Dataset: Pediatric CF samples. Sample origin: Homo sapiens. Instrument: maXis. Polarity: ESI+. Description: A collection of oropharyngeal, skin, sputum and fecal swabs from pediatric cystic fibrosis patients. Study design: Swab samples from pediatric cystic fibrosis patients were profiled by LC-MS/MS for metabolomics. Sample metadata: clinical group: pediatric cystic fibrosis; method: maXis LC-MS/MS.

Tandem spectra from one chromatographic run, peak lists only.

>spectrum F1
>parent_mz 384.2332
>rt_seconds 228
#mass/charge,rel. int.
87.0388,17
89.0548,48
102.0640,10
124.0784,10
133.0810,100
149.0547,8
177.1092,47
181.0466,14
181.1163,6
197.0081,6
215.0590,8
221.1371,10
239.1468,7
265.1653,5

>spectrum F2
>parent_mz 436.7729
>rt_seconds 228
#mass/charge,rel. int.
89.0548,48
102.0635,14
131.0675,11
133.0818,100
177.1077,55
178.1115,12
221.1352,10
283.1741,9
392.1838,13
403.2068,65
403.7097,31
404.2106,13
414.1961,34
414.6997,10

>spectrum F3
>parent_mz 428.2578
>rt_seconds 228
#mass/charge,rel. int.
89.0554,30
133.0820,100
177.1082,45
199.0867,10
221.1336,14
222.1415,12
283.1742,15
327.1982,8
403.2054,23
406.2031,11
425.2181,20
425.7190,34
426.1750,10
426.2202,19

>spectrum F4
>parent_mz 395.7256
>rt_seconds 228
#mass/charge,rel. int.
89.0543,56
102.0640,10
133.0815,100
134.0870,23
144.0701,26
166.0837,27
177.1086,64
188.0930,11
210.1079,13
221.1350,16
232.1198,16
271.1155,22
283.1742,13
394.1846,10

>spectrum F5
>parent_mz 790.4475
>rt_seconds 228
#mass/charge,rel. int.
134.0867,2
177.1071,2
179.1162,1
787.4952,1
790.4472,100

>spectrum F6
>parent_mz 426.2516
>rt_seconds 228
#mass/charge,rel. int.
89.0547,22
102.0626,15
124.0762,8
131.0653,8
133.0823,100
134.0843,11
144.0719,10
177.1090,71
215.0196,7
218.0952,10
221.1345,38
239.1491,9
283.1713,22
284.1719,9

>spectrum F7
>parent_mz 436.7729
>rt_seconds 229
#mass/charge,rel. int.
80.0505,7
87.0405,7
89.0555,52
102.0623,8
133.0817,100
175.0935,8
177.1095,34
221.1342,7
239.1462,6
251.0772,7
337.0992,6
403.2072,29
403.7086,8
435.2210,8

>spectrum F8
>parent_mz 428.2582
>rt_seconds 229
#mass/charge,rel. int.
89.0550,43
102.0618,9
131.0670,8
133.0811,100
166.0864,14
177.1082,57
178.1103,11
221.1324,15
239.1469,9
283.1725,13
403.7055,10
425.2226,32
425.7233,46
426.2220,18

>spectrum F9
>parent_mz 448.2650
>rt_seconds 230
#mass/charge,rel. int.
89.0546,34
102.0621,6
133.0821,100
144.0716,7
155.0950,5
166.0865,6
177.1087,63
178.1112,8
188.1003,7
221.1357,19
239.1462,9
265.1593,5
283.1703,13
425.2148,5

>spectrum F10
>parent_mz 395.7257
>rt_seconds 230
#mass/charge,rel. int.
89.0537,85
133.0827,95
166.0832,32
177.1088,50
195.1208,57
204.1108,35
215.0138,33
221.1304,52
262.1184,31
266.1051,29
271.1186,100
272.1225,40
393.1904,41
395.7208,32

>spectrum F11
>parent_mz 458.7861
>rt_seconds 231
#mass/charge,rel. int.
89.0542,41
133.0819,91
177.1086,65
221.1345,19
277.0938,10
283.1732,15
321.1161,9
414.1971,15
425.2178,100
425.7217,32
426.2274,14
426.7274,8
436.2087,31
437.2109,9

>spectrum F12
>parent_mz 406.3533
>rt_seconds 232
#mass/charge,rel. int.
80.0691,22
87.0625,8
89.0782,54
102.0890,14
133.1180,100
145.0878,10
177.1562,29
178.1636,9
221.1900,13
225.2011,13
226.1781,9
239.2110,15
241.1509,9
272.2169,50

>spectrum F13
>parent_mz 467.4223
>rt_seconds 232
#mass/charge,rel. int.
89.0783,24
102.0898,7
124.1086,5
133.1171,100
134.1213,7
144.1112,8
155.1352,8
166.1300,6
177.1556,60
219.1778,5
221.1946,17
239.2104,5
283.2460,13
309.2680,5

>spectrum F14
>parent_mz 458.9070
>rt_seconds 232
#mass/charge,rel. int.
89.0774,34
102.0897,8
131.1005,6
133.1173,100
134.1203,8
146.1275,7
177.1549,66
178.1579,9
221.1925,13
239.2084,9
283.2452,12
425.3307,17
425.8363,20
436.3241,16

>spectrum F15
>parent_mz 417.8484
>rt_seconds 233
#mass/charge,rel. int.
89.0771,36
133.1163,100
144.1064,18
166.1254,26
177.1539,21
188.1448,30
233.1355,52
233.1784,10
245.1285,15
263.1462,16
263.1796,11
284.2468,12
330.1943,17
331.2666,12

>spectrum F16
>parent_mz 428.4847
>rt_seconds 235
#mass/charge,rel. int.
80.0908,5
89.1008,48
102.1169,11
124.1402,15
133.1519,100
177.2008,31
221.2501,12
232.1905,12
239.2695,7
240.2719,5
245.2051,5
261.1747,8
265.3067,5
283.3192,7

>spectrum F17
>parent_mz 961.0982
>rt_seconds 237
#mass/charge,rel. int.
89.1015,16
107.1011,10
131.1365,9
133.1512,92
175.1849,11
177.2012,53
187.2082,12
221.2531,21
281.2964,37
299.3185,14
317.3397,11
944.0645,33
945.0624,16
961.1009,100

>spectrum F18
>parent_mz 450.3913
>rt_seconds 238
#mass/charge,rel. int.
87.0606,5
89.0775,30
102.0875,7
124.1099,17
133.1164,100
134.1201,6
155.1339,8
177.1548,41
221.1929,11
239.2068,10
265.2298,5
283.2460,7
303.1388,4
448.3489,7

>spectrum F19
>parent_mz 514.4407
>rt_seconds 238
#mass/charge,rel. int.
89.0781,25
133.1162,100
144.1107,18
155.1368,7
166.1302,19
175.1396,8
177.1552,70
178.1572,10
188.1482,20
210.1663,9
221.1936,20
239.2099,7
283.2458,27
309.2714,7

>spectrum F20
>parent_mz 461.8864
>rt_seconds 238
#mass/charge,rel. int.
89.0785,51
102.0893,11
117.1168,13
124.1137,11
133.1170,100
166.1237,11
177.1539,87
221.1964,10
239.2099,9
254.2070,10
283.2419,12
287.2177,11
305.2276,9
461.8817,20

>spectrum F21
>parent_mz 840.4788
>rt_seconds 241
#mass/charge,rel. int.
133.0814,56
145.0455,100
177.1092,39
189.0724,30
221.1352,14
233.0992,43
277.1253,33
321.1505,18
365.1801,11
409.2043,11
723.4377,15
805.4453,21
823.4503,11
840.4771,77

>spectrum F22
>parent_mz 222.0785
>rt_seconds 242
#mass/charge,rel. int.
105.0287,40
106.0319,8
147.0493,5
149.0571,16
163.0184,13
164.0218,7
165.0561,7
181.0331,25
182.0329,6
199.0424,100
200.0429,24
201.0368,14
202.0471,5
207.0478,6

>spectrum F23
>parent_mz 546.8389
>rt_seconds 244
#mass/charge,rel. int.
89.0552,7
133.0818,36
177.1088,29
221.1345,8
233.0758,12
283.1713,5
337.1019,100
338.1069,21

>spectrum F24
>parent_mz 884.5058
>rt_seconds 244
#mass/charge,rel. int.
89.0555,10
133.0824,72
134.0859,7
145.0453,100
177.1089,53
189.0721,29
221.1369,10
233.0995,51
277.1244,35
321.1514,15
767.4554,7
849.4695,17
867.4742,16
884.5053,84

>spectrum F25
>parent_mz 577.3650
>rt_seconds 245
#mass/charge,rel. int.
89.0553,22
133.0817,100
144.0727,12
166.0862,13
175.0926,13
177.1084,70
178.1126,9
188.0989,10
210.1121,9
221.1364,31
265.1629,9
283.1717,19
365.1333,55
366.1369,12

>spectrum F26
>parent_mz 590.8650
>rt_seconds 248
#mass/charge,rel. int.
89.0553,20
124.0775,8
131.0664,7
133.0815,100
146.0903,6
155.0957,12
175.0913,9
177.1092,63
178.1117,7
221.1344,24
239.1460,6
265.1629,7
283.1717,15
309.1872,6

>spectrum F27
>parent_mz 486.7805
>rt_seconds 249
#mass/charge,rel. int.
89.0548,19
99.0389,6
124.0763,6
133.0816,56
134.0840,6
145.0451,100
146.0478,6
155.0959,6
177.1078,35
189.0714,8
221.1370,11
233.0997,10
277.1214,10
283.1730,6

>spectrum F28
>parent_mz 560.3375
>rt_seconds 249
#mass/charge,rel. int.
87.0371,6
89.0536,16
102.0629,9
113.0566,9
124.0773,8
131.0676,7
133.0814,100
134.0879,6
177.1083,65
178.1126,10
239.1463,9
283.1708,16
337.1028,43
338.1066,7

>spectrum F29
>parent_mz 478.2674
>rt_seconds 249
#mass/charge,rel. int.
89.0536,14
99.0398,13
101.0195,11
133.0828,72
145.0453,100
155.0989,13
177.1082,37
221.1388,9
233.0775,8
239.1452,13
265.1659,11
267.1176,9
267.1537,10
283.1719,21

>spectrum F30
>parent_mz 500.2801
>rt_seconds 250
#mass/charge,rel. int.
89.0544,27
102.0626,17
124.0765,12
133.0818,63
134.0854,7
145.0452,100
146.0500,7
146.0894,6
155.0953,8
177.1076,49
221.1360,7
233.0984,8
239.1456,7
283.1730,17
